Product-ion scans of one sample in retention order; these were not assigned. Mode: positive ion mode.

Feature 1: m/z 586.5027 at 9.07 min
strong (>30%): 198.1872 226.2161 227.2099 254.2495 255.2337
medium (5-30%): 173.0896 194.1384 198.1393 199.1900 201.1353 228.2233 239.1645 243.1621 254.9176 256.2377 282.2928 283.2618 298.2748 348.1844 355.2797 376.3043 442.2380

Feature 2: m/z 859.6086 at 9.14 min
strong (>30%): 859.6055
medium (5-30%): 227.1894 856.5714 856.6172 857.5477 857.6057 857.6652
weak (<5%): 155.1188 175.0696 199.1507 228.2072 241.2038 243.2333 275.2019 325.2774 367.2461 421.3560 622.3411 739.4150 855.5128 855.6145 855.6738

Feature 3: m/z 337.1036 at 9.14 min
strong (>30%): 337.1036
medium (5-30%): 265.2449

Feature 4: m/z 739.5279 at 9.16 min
strong (>30%): 739.5287
medium (5-30%): 227.2029 736.5933
weak (<5%): 169.1918 171.1189 172.1373 175.1364 199.1765 228.1952 236.1574 237.1420 256.2126 310.2534 467.3663 473.3661 499.3829 570.3912 680.2305 735.4094 735.5933 736.4774 737.5851

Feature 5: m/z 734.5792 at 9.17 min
strong (>30%): 227.2007 236.1462 472.3596 734.5847
medium (5-30%): 171.1275 228.2012 237.1549 309.2746 310.2863 454.3548 472.2987 473.3576 480.3499 498.3911 499.3759
weak (<5%): 255.2166 309.2274 311.2408 411.3683 474.3695 731.5364 732.5365

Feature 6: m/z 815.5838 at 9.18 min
strong (>30%): 813.6349 815.5817
medium (5-30%): 812.5645
weak (<5%): 117.0953 171.1470 199.1752 227.2034 228.2076 275.1967 333.1912 491.3400 523.3655 601.3990 602.3994 616.4084 657.4352 812.6101 813.4064

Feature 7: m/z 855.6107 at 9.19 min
strong (>30%): 855.6097
medium (5-30%): 171.1266 227.1974 228.1969 250.2560 255.2340 272.1902 283.2622 284.2508 297.2838 313.2493 315.2987 416.3402 437.3102 527.3896 546.3545 579.3919 665.5257 766.5696 835.6227 852.5389 853.6069

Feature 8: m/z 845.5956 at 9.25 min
strong (>30%): 843.5792 845.5863
medium (5-30%): 227.2010 645.4210 685.4073 685.4606 701.4285 701.4507 807.9886 842.6291
weak (<5%): 211.0859 211.1481 241.1056 347.2422 559.3710 585.3539 613.3892 617.3867 686.4283 687.4579 702.3942 702.4500

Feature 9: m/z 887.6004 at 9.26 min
strong (>30%): 227.1887 227.2033 729.4772 883.6738 884.5884 884.6675 885.6402 887.5946
medium (5-30%): 123.1144 127.1092 179.0905 204.0318 226.1518 236.1451 243.1177 313.2701 443.2534 554.3722 689.4468 730.4783 870.6559 883.6032

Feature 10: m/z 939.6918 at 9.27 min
strong (>30%): 227.1992 255.2296
medium (5-30%): 199.1670 228.2021 256.2314 283.2605
weak (<5%): 200.1692 387.3195

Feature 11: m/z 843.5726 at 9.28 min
strong (>30%): 227.1998 701.4315 840.6365 841.6539 843.5679
medium (5-30%): 253.1400 329.1469 374.1877 513.3155 599.3763 613.3847 685.4180 685.4497 686.4516 702.4506 825.6085 839.6341 840.5579 841.5205 841.5642 841.6161 841.7020

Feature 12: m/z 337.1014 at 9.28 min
strong (>30%): 337.0980
medium (5-30%): 233.2068 254.2247 282.2825

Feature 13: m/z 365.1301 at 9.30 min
strong (>30%): 365.1321
medium (5-30%): 145.0806 363.1991

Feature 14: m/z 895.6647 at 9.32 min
strong (>30%): 199.1679 227.1998 255.2299 283.2607
medium (5-30%): 200.1724 228.2027 255.1906 256.2079 256.2363 284.2538 891.5484 891.6232 895.6715
weak (<5%): 255.1643 271.2210 403.2999

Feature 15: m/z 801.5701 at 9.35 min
strong (>30%): 801.5704
medium (5-30%): 279.2302 798.6002
weak (<5%): 97.1058 155.1074 227.1997 228.1248 251.2352 275.2148 309.2059 326.3119 411.2753 428.3504 476.2329 483.3651 484.3751 507.3626 527.3478 541.3085 601.3855 656.4877 799.5397

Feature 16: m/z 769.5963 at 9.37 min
strong (>30%): 769.5989
medium (5-30%): 487.3321
weak (<5%): 169.0847 203.1297 242.2284 271.1433 279.2262 291.2249 296.2747 401.1884 429.2709 430.2907 445.2627 513.3254 513.3580 543.3954 621.4152 719.6269 734.5832 753.5903 766.5939 767.5551

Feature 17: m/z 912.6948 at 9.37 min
strong (>30%): 171.1373 227.2046 255.2339 311.2916 912.6965
medium (5-30%): 81.1034 171.1077 194.1182 221.1456 227.1752 228.1634 228.1980 229.2102 256.2261 283.2648 312.3034 359.2767 633.3595 661.4289 829.6040 851.5763 851.6577

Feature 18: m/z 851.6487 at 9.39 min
strong (>30%): 171.1393 227.1983 255.2292 311.2953
medium (5-30%): 199.1723 228.2003 256.2391 257.2393 271.2153 279.2267 283.2611 312.3006 319.9440 387.3045 387.3240 807.9780 808.0313 847.6299 848.6138 850.0311
weak (<5%): 227.1476 849.5821

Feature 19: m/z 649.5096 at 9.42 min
strong (>30%): 649.5050
medium (5-30%): 149.1449 223.1202 227.1978 264.2094 272.0725 281.1309 297.1242 297.2702 319.2274 335.2601 337.0992 365.2362 437.3083 492.3256 519.3675 521.3859 533.3860 562.4364 631.2561 631.4742 633.4931

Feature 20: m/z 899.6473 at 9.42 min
strong (>30%): 227.1624 899.6392
medium (5-30%): 125.1005 173.7858 186.1249 227.1969 228.1662 228.1994 255.2372 282.2452 283.2554 285.1204 337.2622 345.1633 355.3349 361.1840 377.2175 424.2198 433.3185 609.3926 632.0778 897.5891

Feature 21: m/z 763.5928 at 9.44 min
strong (>30%): 227.2000 255.2308
medium (5-30%): 199.1669 228.2011 256.2336 283.2598 284.2647 760.6009
weak (<5%): 200.1747 257.2335

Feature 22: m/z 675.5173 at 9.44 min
strong (>30%): 675.5188
medium (5-30%): 109.1040 155.1037 211.0464 223.1299 227.1754 283.2628 291.2063 319.1977 337.0918 339.2978 363.1665 365.1037 393.2470 433.2841 490.3562 533.3741 559.3527 559.3939 560.3916 657.4986 658.4701

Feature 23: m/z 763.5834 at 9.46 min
strong (>30%): 171.1359 227.1966 255.2315 311.2943
medium (5-30%): 172.1372 199.1709 236.1399 256.2166 256.2448 283.2538 312.2908 591.4806 760.6047 761.5129 761.6033
weak (<5%): 110.1140 116.9920 284.2552 387.2702 498.3806 591.4454 715.5886

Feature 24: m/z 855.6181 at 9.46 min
strong (>30%): 855.6090
medium (5-30%): 117.0892 121.1013 177.1257 200.1738 215.1249 227.2020 228.1812 243.2105 255.0972 255.2044 255.2328 256.1479 256.2246 257.1395 310.2845 313.2661 337.2847 411.3493 481.3564 498.2880 739.5026

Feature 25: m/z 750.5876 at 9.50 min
strong (>30%): 750.5831
medium (5-30%): 82.0378 117.0898 163.1511 197.0982 227.1572 227.1994 228.1888 248.2364 255.2385 279.2162 283.2602 284.2683 299.2469 313.2794 393.3937 429.2210 473.1667 537.4843 541.1750 563.4618 575.5045

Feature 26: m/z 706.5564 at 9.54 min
strong (>30%): 706.5563
medium (5-30%): 173.1537
weak (<5%): 101.1043 115.1125 117.0917 118.0951 159.1345 173.1170 175.1360 215.1446 227.1994 233.1651 283.2632 284.2720 325.2216 349.2486 365.1378 425.2892 481.3439 702.5395 703.5191 703.6069

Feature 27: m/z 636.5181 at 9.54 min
strong (>30%): 636.5181
medium (5-30%): 279.2212 339.2927 633.4943 634.4965
weak (<5%): 123.0835 133.0873 167.1040 181.1458 256.2348 294.2021 316.1212 321.2231 337.2732 339.3762 343.1744 355.1723 377.2693 383.2788 617.5135 618.4599 634.7756

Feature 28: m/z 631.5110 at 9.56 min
strong (>30%): 227.1996 255.2305
medium (5-30%): 228.2038 255.1804 256.2331 283.2637 321.2388
weak (<5%): 229.2065 257.2348 283.2358 319.2213

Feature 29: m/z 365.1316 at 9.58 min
strong (>30%): 365.1300
weak (<5%): 243.0870

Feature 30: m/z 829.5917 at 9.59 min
strong (>30%): 827.6133 829.5936
medium (5-30%): 365.1339 366.1356
weak (<5%): 221.1094 228.2065 243.1094 255.1699 255.2245 281.1736 301.2570 365.1997 485.2915 487.3353 546.3605 551.3688 604.3102 645.4068 748.8597 786.6000 826.6211 827.0873

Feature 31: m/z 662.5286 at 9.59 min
strong (>30%): 659.5184 660.5195 662.5212
medium (5-30%): 86.0933 254.2358 277.2276 283.2623 286.1884 319.1570 321.2617 327.2675 339.2868 620.5387 659.3960 659.4435 660.4507
weak (<5%): 205.0162 226.2099 227.1703 251.2301 266.2139 350.1575

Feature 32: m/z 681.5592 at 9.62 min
strong (>30%): 679.5075 681.5516
medium (5-30%): 309.2741 365.1368 366.1229 679.3558
weak (<5%): 95.0887 227.1272 284.2676 311.2997 338.0686 338.2878 368.2199 395.3927 397.3482 493.3114 507.3435 507.3742 509.3600 509.5017 556.2059 665.5333

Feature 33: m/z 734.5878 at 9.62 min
strong (>30%): 236.1484 734.5887
medium (5-30%): 95.0881 125.1362 223.2146 227.2029 236.1096 237.1481 255.2319 256.2266 299.2514 337.2589 453.3245 454.3469 472.3518 477.3595 479.2455 479.3468 480.3610 498.3700 499.3656 732.5745

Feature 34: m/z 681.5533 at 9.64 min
strong (>30%): 679.5124 681.5632
medium (5-30%): 337.1039 365.1374 679.4308
weak (<5%): 111.1151 182.1514 190.1159 239.1341 251.0258 285.2346 337.0713 366.1332 399.2349 408.2530 433.6727 467.3564 488.3670 493.3659 507.3695 597.9442 675.8326

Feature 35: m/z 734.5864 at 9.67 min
strong (>30%): 236.1503 472.3635 734.5919
medium (5-30%): 157.1254 171.1355 177.1378 184.0712 186.1141 199.1345 227.1997 236.0717 237.1522 255.2293 256.2449 283.2347 473.3558 480.3745 498.3925 499.3843 500.3475 563.3379
weak (<5%): 175.0837

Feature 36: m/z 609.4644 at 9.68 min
strong (>30%): 609.4588
medium (5-30%): 107.0894 123.0803 125.1304 153.1338 183.1377 239.1719 251.1727 251.2371 252.2072 279.2356 309.2250 313.2307 313.2696 327.2711 353.2686 371.1095 401.2492 481.3700 591.4149 591.4832 592.4500

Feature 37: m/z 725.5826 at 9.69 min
strong (>30%): 725.5766
medium (5-30%): 723.5353
weak (<5%): 127.0733 245.2167 251.1315 280.2291 285.2714 289.0786 308.1608 326.1892 387.2235 411.3265 415.2120 442.2688 496.2370 642.4915 657.4942 658.5012 665.4537 708.5612 709.5344 710.6197

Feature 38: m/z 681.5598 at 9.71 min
strong (>30%): 681.5530
medium (5-30%): 337.1041 365.1278 366.1392 679.5119
weak (<5%): 109.1018 165.0829 173.1590 249.1507 251.2477 323.2987 337.2756 338.1080 357.3296 367.1203 380.2948 427.2314 493.3920 495.3690 509.3405 605.4766 678.6158

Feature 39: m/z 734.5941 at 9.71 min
strong (>30%): 236.1498 472.3556 473.3766
medium (5-30%): 115.1161 184.0745 213.1454 227.2059 231.1232 237.1525 255.1837 255.2232 262.2210 350.3314 454.3573 473.3355 480.3392 481.2996 498.3621 591.4089 695.3113 731.6413 732.5428

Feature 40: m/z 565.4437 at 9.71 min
strong (>30%): 565.4416
medium (5-30%): 177.1061 302.3139 337.2487
weak (<5%): 282.2687 309.3215 325.2350 344.2270 558.1428 562.5357 563.3719

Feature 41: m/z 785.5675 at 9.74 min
strong (>30%): 783.5917 785.5694
medium (5-30%): 184.0406 199.1770 309.2723 453.3287 782.5594
weak (<5%): 170.1006 171.1349 213.1105 256.2290 338.1045 421.2794 450.9692 495.3673 509.3382 529.3589 586.3784 781.5253 781.5744 781.6177 783.4044

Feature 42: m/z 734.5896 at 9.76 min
strong (>30%): 236.1485 734.5917
medium (5-30%): 115.0562 115.1139 173.1539 197.1349 213.1408 227.1630 237.1292 237.1520 291.2284 297.2875 349.2908 454.3733 472.3500 473.3617 498.3848 535.3239 564.4435 575.3882 694.3663 731.5003

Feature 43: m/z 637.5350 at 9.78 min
strong (>30%): 637.5392
medium (5-30%): 118.0903 237.1848 252.2324 309.2672 325.2007 339.2660 340.1681 353.1100 353.2864 366.2406 443.2906 617.3904 617.4910 617.5266 618.4449 619.4995 634.4985 635.4486 635.4854
weak (<5%): 179.1182 495.4068

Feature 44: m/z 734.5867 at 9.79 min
strong (>30%): 236.1465 734.5766
medium (5-30%): 117.0963 139.0747 171.9280 173.0754 173.1415 173.1616 203.1799 231.2001 234.1614 237.1461 253.1464 257.1951 291.2267 395.3497 454.3580 472.3634 473.3535 498.3903 523.4468 731.5799

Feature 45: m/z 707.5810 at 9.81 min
strong (>30%): 707.5802
medium (5-30%): 127.1149 350.1980 365.1359 366.1464 507.3087 537.4884 579.9628 579.9957 661.4841 704.5532
weak (<5%): 236.1134 236.1586 366.0712 411.2578 421.2397 437.2388 509.3499 574.3793 622.0366 648.4702 703.4929

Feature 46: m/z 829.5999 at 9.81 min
strong (>30%): 257.1877 319.2220 447.3321 825.6410 827.5571 827.6079
medium (5-30%): 229.1726 236.0968 251.2438 255.2252 293.1413 295.2246 337.2606 378.2589 427.3468 464.2893 519.4086 656.5292 659.5512 795.5281 826.5959 827.6833

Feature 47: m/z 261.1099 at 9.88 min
strong (>30%): 261.1086
medium (5-30%): 231.0740

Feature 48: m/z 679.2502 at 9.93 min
strong (>30%): 337.1026 365.1323
medium (5-30%): 207.2022 209.1118 230.0249 261.9073 270.9731 313.8916 336.9094 336.9353 366.0993 366.1317 367.1602 370.8568 387.8662 404.9061 538.7912 547.3979 547.4367 561.4147 677.5141
weak (<5%): 211.0668

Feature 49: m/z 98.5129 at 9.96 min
strong (>30%): 77.9882 87.0069 97.0103

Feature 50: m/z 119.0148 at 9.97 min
strong (>30%): 108.9636 113.9653
medium (5-30%): 94.9507

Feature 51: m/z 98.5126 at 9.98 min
strong (>30%): 87.0007 88.0198 89.9678 96.0013

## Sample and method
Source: Homo sapiens
Instrument: maXis
Treatment: decomposition of donor body outdoors
Material: skin swab
Method: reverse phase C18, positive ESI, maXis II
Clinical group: deceased
Extract: 80% methanol
Dataset: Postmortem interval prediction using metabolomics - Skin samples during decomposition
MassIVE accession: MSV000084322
